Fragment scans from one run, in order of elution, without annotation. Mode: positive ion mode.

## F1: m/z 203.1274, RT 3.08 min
30-100%: [121.1013 / 139.1116 / 203.1273]
5-30%: [111.1171 / 112.1120 / 119.0858 / 131.0853 / 133.1013 / 147.1167 / 149.0959]

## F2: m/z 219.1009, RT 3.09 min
30-100%: [131.0857 / 133.1013 / 135.0802 / 159.0808 / 159.1165 / 161.0961 / 189.0908 / 195.9429 / 201.0900 / 219.1016]

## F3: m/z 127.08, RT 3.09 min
30-100%: [109.0650 / 109.1014]
5-30%: [116.9666]
0-5%: [109.0281]

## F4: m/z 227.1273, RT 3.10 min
30-100%: [107.0857 / 109.1014 / 121.1012 / 127.0754 / 135.1167 / 145.1011 / 151.1114 / 163.1115 / 227.1273]
5-30%: [123.0804]

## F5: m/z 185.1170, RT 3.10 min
30-100%: [121.1013 / 139.1117]
5-30%: [107.0858 / 111.1172 / 125.0596 / 125.0960 / 131.0853 / 149.0958 / 167.1064 / 185.1154]

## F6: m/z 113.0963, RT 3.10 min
30-100%: [113.0599 / 113.0962]
5-30%: [113.0235]

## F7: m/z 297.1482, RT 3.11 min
30-100%: [107.0494 / 133.0648]
5-30%: [105.0701 / 109.0652 / 125.0961 / 211.0754 / 279.1354]
0-5%: [153.0910 / 225.0906 / 237.0909]

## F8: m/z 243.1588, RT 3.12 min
30-100%: [107.0857 / 109.0651 / 109.1013 / 123.1168 / 133.1012 / 139.1116 / 165.1270 / 173.1324 / 191.1425 / 209.1534]

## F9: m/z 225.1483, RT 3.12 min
30-100%: [107.0857 / 119.0493 / 123.0805 / 123.1169 / 155.1065 / 207.1375 / 225.1480]
5-30%: [109.0649 / 133.1012 / 149.0961]

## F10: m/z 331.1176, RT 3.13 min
30-100%: [137.0596 / 161.0597 / 225.0907 / 253.0856]
5-30%: [125.0959 / 149.0595 / 221.0596 / 281.0799 / 285.1120 / 331.1161]

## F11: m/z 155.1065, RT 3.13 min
30-100%: [109.1014 / 137.0959]
5-30%: [101.0599 / 113.0599 / 113.9639 / 119.0856 / 127.1117 / 155.1064]
0-5%: [109.0649]

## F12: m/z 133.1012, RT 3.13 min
30-100%: [105.0702 / 133.1011]
0-5%: [115.0545 / 122.0491 / 131.0854]

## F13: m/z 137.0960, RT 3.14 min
30-100%: [109.1015 / 137.0961]
5-30%: [109.0650 / 119.0856]
0-5%: [107.0859 / 117.0702 / 119.0495 / 122.0363]

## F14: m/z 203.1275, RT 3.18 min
30-100%: [121.1013 / 139.1116 / 203.1275]
5-30%: [107.0861 / 111.1173 / 112.1123 / 138.9860 / 147.1167 / 149.0958 / 185.1167]

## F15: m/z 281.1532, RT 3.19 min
30-100%: [107.0495 / 133.0648 / 147.0804 / 187.1116 / 211.0753]
5-30%: [121.0650 / 127.1119 / 161.0958 / 225.0910 / 281.1500]

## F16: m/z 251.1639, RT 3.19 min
30-100%: [109.0649 / 123.0805 / 125.0962 / 133.1012 / 147.1168 / 151.1116 / 169.1223 / 175.1117 / 233.1534 / 251.1632]

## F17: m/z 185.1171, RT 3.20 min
30-100%: [107.0858 / 121.1014 / 139.1117 / 185.1153]
5-30%: [111.0808 / 125.0962 / 131.0858 / 149.0961 / 167.1067 / 167.1428]

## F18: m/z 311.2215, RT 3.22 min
30-100%: [107.0858 / 123.0806 / 125.0961 / 127.1118 / 155.1066 / 165.1272 / 175.1480 / 189.1272 / 193.1586 / 275.2002]

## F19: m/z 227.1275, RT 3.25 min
30-100%: [135.1168 / 163.1116 / 227.1273]
5-30%: [107.0859 / 109.1015 / 121.1013 / 125.0961 / 145.1011 / 181.1221 / 209.1531]

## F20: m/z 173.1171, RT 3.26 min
30-100%: [109.1014 / 119.0857 / 137.0960 / 155.1066]
5-30%: [113.0599 / 122.0194 / 127.1118 / 131.0856 / 132.0038 / 150.0141]

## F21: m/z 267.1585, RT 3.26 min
30-100%: [107.0857 / 121.1011 / 133.1012 / 163.1118 / 189.1270 / 191.1067 / 209.1166 / 231.1387 / 249.1478 / 267.1567]

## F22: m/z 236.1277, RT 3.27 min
30-100%: [176.1068 / 236.1280]
5-30%: [194.1169 / 195.0995 / 218.1172]
0-5%: [192.1057 / 205.1282]

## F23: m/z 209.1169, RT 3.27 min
30-100%: [107.0858 / 121.1013 / 135.0803 / 135.1167 / 145.1010 / 163.1115]
5-30%: [107.0494 / 119.0856 / 121.0649 / 149.0595]

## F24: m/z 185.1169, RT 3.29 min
30-100%: [107.0858 / 121.1012 / 125.0962 / 139.1116 / 185.1153]
5-30%: [107.0495 / 109.1015 / 111.0805 / 165.0383 / 167.1067]

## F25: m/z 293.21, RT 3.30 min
30-100%: [105.0701 / 107.0858 / 123.0805 / 125.0961 / 127.1117 / 149.0959 / 175.1479 / 189.1272 / 193.1586 / 275.2002]

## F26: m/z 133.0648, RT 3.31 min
30-100%: [105.0702 / 133.0648]
0-5%: [103.0546]

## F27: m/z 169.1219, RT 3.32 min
30-100%: [107.0858 / 109.1014 / 111.0807 / 123.1168 / 133.1012 / 151.1115 / 169.1223]
5-30%: [109.0650 / 125.0597 / 127.1115]

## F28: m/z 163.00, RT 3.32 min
30-100%: [105.0338 / 139.9820]
5-30%: [116.9663]

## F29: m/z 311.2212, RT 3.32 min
30-100%: [105.0701 / 107.0858 / 123.0805 / 125.0961 / 127.1118 / 155.1065 / 175.1480 / 189.1272 / 193.1585 / 275.2001]

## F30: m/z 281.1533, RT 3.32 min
30-100%: [211.0751 / 225.0907 / 281.1519]
5-30%: [127.1117 / 155.1066 / 177.0908 / 195.1016 / 197.0594 / 199.0751 / 239.1062]

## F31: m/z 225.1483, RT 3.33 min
30-100%: [119.0492 / 163.0752 / 207.1377 / 225.1476]
5-30%: [107.0858 / 125.0962 / 147.1169 / 149.0959 / 155.1065 / 165.1273]

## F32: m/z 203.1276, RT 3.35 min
30-100%: [125.0962]
5-30%: [105.0703 / 107.0859 / 133.1011 / 135.0806 / 147.1167 / 153.0910 / 157.1222 / 161.1323 / 203.1273]

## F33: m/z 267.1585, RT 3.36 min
30-100%: [107.0858 / 125.0963 / 133.0284 / 163.1114 / 181.1220 / 189.1270 / 209.1171 / 231.1382 / 249.1479 / 267.1571]

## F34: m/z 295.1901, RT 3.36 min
30-100%: [209.1170]
5-30%: [121.1013 / 125.0598 / 127.1118 / 155.1064 / 163.1116 / 181.1220 / 191.1065 / 211.0750 / 277.1797]

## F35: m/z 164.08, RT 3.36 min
30-100%: [105.0338 / 106.0371 / 164.0787]
5-30%: [117.9663 / 139.9820 / 140.9819]
0-5%: [116.9664]

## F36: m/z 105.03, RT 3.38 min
30-100%: [105.0338]
0-5%: [103.0546]

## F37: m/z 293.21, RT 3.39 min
30-100%: [105.0702 / 107.0858 / 123.0806 / 125.0962 / 127.1118 / 149.0960 / 175.1481 / 189.1273 / 193.1585 / 275.2000]

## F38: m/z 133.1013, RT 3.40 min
30-100%: [105.0702 / 133.1012]
5-30%: [131.0859]

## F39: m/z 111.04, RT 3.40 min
30-100%: [105.6480]

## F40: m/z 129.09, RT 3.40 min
30-100%: [111.0807 / 111.1170 / 129.0910]
5-30%: [101.0602 / 111.9686]

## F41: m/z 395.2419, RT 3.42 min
30-100%: [127.1117 / 209.1170 / 395.2415]
5-30%: [107.0858 / 123.0805 / 125.0961 / 135.0807 / 153.0910 / 210.1212 / 377.1893]

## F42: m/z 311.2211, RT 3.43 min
30-100%: [125.0962]
5-30%: [107.0859 / 109.1016 / 123.0805 / 127.1118 / 155.1064 / 175.1481 / 189.1274 / 193.1587 / 275.2000]

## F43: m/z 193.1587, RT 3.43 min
30-100%: [133.1012 / 135.1168 / 175.1480]
5-30%: [105.0702 / 107.0858 / 119.0857 / 133.0648 / 147.1166 / 161.0597 / 193.1585]

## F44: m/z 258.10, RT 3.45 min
30-100%: [105.0338 / 197.0120 / 215.0225]
5-30%: [133.0178 / 163.0753 / 179.0013 / 191.0588 / 209.0689 / 249.1004 / 258.1011]

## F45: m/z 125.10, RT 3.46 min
30-100%: [107.0859 / 125.0963]
0-5%: [105.0703 / 107.0491 / 110.0357]

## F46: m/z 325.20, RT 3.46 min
30-100%: [289.1791 / 325.1975]
5-30%: [109.0650 / 109.1015 / 121.0650 / 123.0806 / 125.0958 / 137.0961 / 163.1116 / 307.1883]

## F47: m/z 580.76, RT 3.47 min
30-100%: [149.0598]
5-30%: [208.0751 / 364.2251 / 450.3010]

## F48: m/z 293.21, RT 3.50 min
30-100%: [105.0703 / 107.0858 / 119.0857 / 123.0805 / 131.0490 / 133.1012 / 147.1167 / 149.0960 / 163.1113 / 275.2001]

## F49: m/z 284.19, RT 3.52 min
30-100%: [105.0338 / 163.0752]
5-30%: [106.0374 / 244.0636]
0-5%: [275.1401]

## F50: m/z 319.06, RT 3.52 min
30-100%: [261.0234]
5-30%: [105.0338 / 220.9921 / 243.0127 / 275.0390 / 301.0546]
0-5%: [202.9810]

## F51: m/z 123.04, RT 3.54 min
30-100%: [105.0338]
5-30%: [117.9663]
0-5%: [100.0249]

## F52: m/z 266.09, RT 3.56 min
30-100%: [105.0338 / 163.0752 / 253.0154]
5-30%: [130.9790 / 148.9895 / 150.9840 / 182.9739 / 209.0255 / 212.9839 / 235.0049]

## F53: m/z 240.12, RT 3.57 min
30-100%: [105.0338 / 106.0371 / 164.0786]
5-30%: [163.0751]

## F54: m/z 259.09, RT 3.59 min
30-100%: [105.0338 / 197.0119 / 259.0937]
5-30%: [106.0370 / 163.0748 / 179.0017 / 191.0589 / 198.0153 / 215.0223 / 216.0260]

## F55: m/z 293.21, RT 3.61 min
30-100%: [107.0858 / 119.0855 / 133.1011 / 147.1167 / 275.2000]
5-30%: [105.0702 / 109.1014 / 121.1013 / 149.0960 / 293.2106]

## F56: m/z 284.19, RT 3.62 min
30-100%: [105.0338 / 163.0751]
5-30%: [123.0808 / 197.0117 / 215.0214 / 244.0645]
0-5%: [106.0374 / 109.1018 / 203.0271 / 232.1543]

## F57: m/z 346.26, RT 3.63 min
30-100%: [107.0859 / 109.1015 / 125.0962 / 133.1011 / 147.1163 / 149.1323 / 155.1068 / 173.1171 / 195.1381 / 275.2001]

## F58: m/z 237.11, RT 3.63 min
30-100%: [105.0338 / 115.0755 / 163.0752]
0-5%: [107.0857 / 109.0649 / 125.0231 / 135.1167 / 151.1121 / 163.1113 / 197.0116]

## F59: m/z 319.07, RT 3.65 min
30-100%: [220.9921 / 261.0234 / 275.0390]
5-30%: [105.0338 / 243.0127 / 301.0546 / 319.0654]
0-5%: [202.9804]

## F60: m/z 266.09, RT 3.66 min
30-100%: [105.0338 / 235.0050 / 253.0155]
5-30%: [130.9792 / 150.9839 / 163.0751 / 182.9739 / 194.9749 / 209.0254 / 212.9842]

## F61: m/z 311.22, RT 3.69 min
30-100%: [107.0859 / 109.1016 / 119.0856 / 121.1013 / 123.0806 / 125.0962 / 133.1012 / 163.1116 / 275.2004 / 293.2107]

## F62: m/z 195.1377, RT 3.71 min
30-100%: [107.0858 / 117.0700 / 131.0855 / 133.1012 / 135.1168 / 149.1324 / 159.1167 / 177.1272 / 195.1378]
5-30%: [121.1013]

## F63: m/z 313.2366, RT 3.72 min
30-100%: [107.0858 / 109.1014 / 121.1013 / 125.0961 / 133.1011 / 135.1168 / 139.1116 / 147.1167 / 149.1323 / 277.2157]

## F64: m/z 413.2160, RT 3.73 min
30-100%: [123.0805 / 125.0961 / 149.0596 / 189.1120 / 227.1274]
5-30%: [105.0703 / 107.0859 / 141.0910 / 187.0965 / 413.2107]

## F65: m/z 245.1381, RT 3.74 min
30-100%: [107.0857 / 125.0962 / 189.1121 / 245.1367]
5-30%: [109.1014 / 135.0804 / 167.1427 / 171.1018 / 227.1263 / 227.1828]

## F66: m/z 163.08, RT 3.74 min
30-100%: [105.0338 / 139.9820]
5-30%: [116.9663]

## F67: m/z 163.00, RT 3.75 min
30-100%: [105.0338 / 139.9820]
5-30%: [116.9663]

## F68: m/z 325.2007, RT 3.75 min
30-100%: [107.0857 / 109.1011 / 123.0806 / 125.0960 / 137.0960 / 149.0958 / 209.1173 / 289.1792 / 307.1888 / 325.1982]

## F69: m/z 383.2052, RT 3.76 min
30-100%: [111.0807 / 125.0961 / 139.0752 / 157.0857 / 175.0965 / 189.1121 / 213.1117 / 227.1273 / 383.2034]
5-30%: [171.1018]

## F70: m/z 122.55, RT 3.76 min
30-100%: [116.9663]
5-30%: [100.0246 / 105.0336 / 105.0706 / 117.9661]

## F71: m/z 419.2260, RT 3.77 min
30-100%: [125.0961 / 157.0858 / 175.0963 / 189.1119 / 213.1118 / 227.1274 / 231.1223 / 245.1380]
5-30%: [111.0806 / 401.2169]

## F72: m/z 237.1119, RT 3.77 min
30-100%: [105.0338 / 115.0755 / 163.0752]

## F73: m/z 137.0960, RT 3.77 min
30-100%: [109.1014 / 137.0960]
5-30%: [107.0857 / 109.0651 / 119.0856]
0-5%: [117.0701 / 122.0363]

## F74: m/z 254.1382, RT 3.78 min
30-100%: [115.0755 / 163.0752]
5-30%: [105.0337]

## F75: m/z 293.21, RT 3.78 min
30-100%: [107.0857 / 119.0856 / 125.0962 / 133.1012 / 147.1168 / 149.0961 / 151.1116 / 163.1114 / 275.2000 / 293.2105]

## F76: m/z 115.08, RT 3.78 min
30-100%: [115.0755 / 115.0950]
5-30%: [115.0546]

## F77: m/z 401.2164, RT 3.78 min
30-100%: [111.0806 / 125.0961 / 157.0857 / 175.0963 / 189.1118 / 227.1272 / 401.2146]
5-30%: [107.0857 / 171.1012 / 213.1118]

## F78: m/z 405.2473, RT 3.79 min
30-100%: [125.0961 / 189.1120 / 217.1432 / 227.1274 / 245.1380]
5-30%: [107.0858 / 143.1066 / 171.1014 / 369.2266 / 387.2375]

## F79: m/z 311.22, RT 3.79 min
30-100%: [107.0857 / 109.1015 / 119.0856 / 121.1012 / 123.0804 / 125.0962 / 133.1010 / 149.0960 / 275.1998 / 293.2103]

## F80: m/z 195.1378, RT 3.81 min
30-100%: [107.0858 / 117.0701 / 131.0854 / 133.1012 / 135.1168 / 149.1323 / 159.1167 / 177.1273 / 195.1377]
5-30%: [121.1012]

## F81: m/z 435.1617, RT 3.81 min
30-100%: [435.1621]
0-5%: [125.0960 / 243.0831 / 293.1356 / 313.1253 / 347.1091 / 417.2620]

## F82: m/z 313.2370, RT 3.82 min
30-100%: [107.0858 / 109.1014 / 121.1013 / 125.0961 / 135.1169 / 139.1116 / 147.1165 / 149.1324 / 151.1116 / 277.2155]

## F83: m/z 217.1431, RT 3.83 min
30-100%: [107.0858 / 125.0962 / 217.1431]
5-30%: [135.0804 / 139.1116 / 153.0909 / 155.0702 / 171.1020 / 171.1378 / 173.0810]

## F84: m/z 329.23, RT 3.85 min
30-100%: [107.0858 / 109.1015 / 121.1013 / 123.0804 / 139.1116 / 141.0909 / 275.2001 / 293.2108]
5-30%: [125.0962 / 149.0956]

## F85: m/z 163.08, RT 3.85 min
30-100%: [105.0338 / 139.9820]
5-30%: [116.9663]

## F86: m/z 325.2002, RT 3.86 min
30-100%: [107.0856 / 109.1012 / 123.0805 / 125.0960 / 137.0959 / 153.0910 / 163.1119 / 289.1799 / 307.1907 / 325.1983]

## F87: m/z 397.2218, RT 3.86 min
30-100%: [125.0961 / 189.1119 / 227.1272 / 397.2184]
5-30%: [107.0858 / 127.1118 / 153.0908 / 171.1015 / 209.1171 / 245.1381]

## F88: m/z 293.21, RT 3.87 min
30-100%: [107.0858 / 109.1014 / 119.0856 / 123.0804 / 137.0959 / 147.1166 / 149.0959 / 151.1116 / 275.1999 / 293.2106]

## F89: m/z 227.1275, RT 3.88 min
30-100%: [125.0962 / 189.1119 / 227.1274]
5-30%: [107.0859 / 109.1015 / 135.0803 / 151.1116 / 153.0545 / 171.1011 / 209.1533]

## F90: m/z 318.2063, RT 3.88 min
30-100%: [107.0494]
5-30%: [125.0963 / 139.0752 / 167.1066 / 189.1268 / 219.1741 / 237.1846 / 265.1795 / 283.1903]
0-5%: [121.0649]

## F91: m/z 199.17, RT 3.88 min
30-100%: [107.0858 / 121.1013 / 163.1479]
5-30%: [109.1014 / 111.0806 / 111.1169 / 125.0962 / 135.1167 / 139.1115 / 181.1583]

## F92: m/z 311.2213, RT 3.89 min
30-100%: [107.0858 / 109.1014 / 121.1013 / 123.0805 / 125.0961 / 133.1012 / 149.0959 / 163.1116 / 275.2000 / 293.2098]

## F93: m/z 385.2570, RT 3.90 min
30-100%: [107.0860 / 109.1016 / 125.0962 / 141.0906 / 189.1120 / 227.1266 / 275.1994 / 293.2104 / 385.2546]
5-30%: [149.0957]

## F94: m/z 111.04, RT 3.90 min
30-100%: [107.9132]

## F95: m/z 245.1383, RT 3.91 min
30-100%: [125.0962 / 189.1120 / 245.1370]
5-30%: [107.0859 / 135.0805 / 153.0908 / 171.1015 / 227.1271]
0-5%: [109.1010 / 143.1066]

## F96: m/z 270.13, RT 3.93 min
30-100%: [176.1432 / 212.0834 / 252.1146]
5-30%: [184.0522 / 194.0729]

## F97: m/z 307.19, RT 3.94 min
30-100%: [307.1878]
5-30%: [107.0857 / 119.0856 / 123.0805 / 149.0596 / 149.0960 / 163.1116 / 193.1218 / 271.1690 / 289.1794]

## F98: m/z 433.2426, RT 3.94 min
30-100%: [125.0962 / 189.1119 / 227.1274 / 245.1380]
5-30%: [107.0858 / 135.0804 / 153.0909 / 171.1013 / 397.2218 / 415.2330]

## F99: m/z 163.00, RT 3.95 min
30-100%: [105.0338 / 139.9820]
5-30%: [116.9663]

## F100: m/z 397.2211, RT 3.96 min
30-100%: [125.0962 / 189.1120 / 227.1275 / 397.2190]
5-30%: [107.0858 / 109.1013 / 135.0803 / 153.0908 / 171.1014 / 245.1379]

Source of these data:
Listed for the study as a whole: Homo sapiens, Felis catus
Instrument: qExactive
Study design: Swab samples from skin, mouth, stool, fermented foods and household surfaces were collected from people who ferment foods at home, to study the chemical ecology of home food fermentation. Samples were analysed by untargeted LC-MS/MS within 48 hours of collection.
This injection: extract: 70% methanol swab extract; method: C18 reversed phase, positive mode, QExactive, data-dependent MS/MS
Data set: Fermentation Festival Samples GNPS
Tags: Fermentation
Repository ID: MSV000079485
